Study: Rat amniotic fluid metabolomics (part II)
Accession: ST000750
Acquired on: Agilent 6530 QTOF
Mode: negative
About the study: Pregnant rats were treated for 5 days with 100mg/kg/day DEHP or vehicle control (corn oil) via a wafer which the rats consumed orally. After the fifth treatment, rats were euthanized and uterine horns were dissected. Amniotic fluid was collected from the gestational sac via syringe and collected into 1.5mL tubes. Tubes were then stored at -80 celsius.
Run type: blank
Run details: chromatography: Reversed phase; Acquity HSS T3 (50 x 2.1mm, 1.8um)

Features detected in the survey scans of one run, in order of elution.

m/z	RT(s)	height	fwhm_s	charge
670.289	1333	6.7e3	3	-
860.601	1333	4.4e3	3	1
441.352	1333	2.0e3	6	-
688.266	1333	1.7e3	7	-
467.195	1334	2.4e3	3	-
491.357	1335	1.6e3	5	-
271.228	1335	9.8e3	4	1
299.206	1335	4.8e3	2	-
400.213	1335	3.7e3	4	-
947.611	1336	9.1e3	4	1
505.353	1336	5.6e3	9	-
404.131	1336	1.5e3	3	-
479.308	1337	1.1e4	2	-
295.228	1337	5.5e3	4	-
544.340	1337	1.6e3	4	-
973.629	1337	2.6e3	3	1
421.296	1337	1.9e3	10	-
342.266	1338	5.0e3	3	-
997.628	1338	3.3e3	3	1
380.131	1338	2.8e3	3	-
583.475	1338	1.6e3	2	-
610.323	1338	1.5e3	4	-
343.264	1338	1.4e3	3	-
580.318	1338	9.0e3	3	1
371.280	1338	7.1e3	3	1
670.289	1338	5.7e3	5	1
676.301	1338	5.3e3	4	1
658.335	1338	3.8e3	4	1
313.269	1338	2.8e3	6	1
319.191	1338	2.6e3	3	-
976.682	1338	2.5e3	3	1
662.277	1338	2.3e3	3	1
958.673	1338	2.2e3	5	1
600.291	1338	1.8e3	3	-
597.489	1338	1.8e3	3	-
884.601	1338	1.8e3	5	-
720.303	1338	1.6e3	3	-
407.281	1339	5.3e3	4	1
564.331	1339	5.1e3	5	-
598.290	1339	3.7e3	3	-
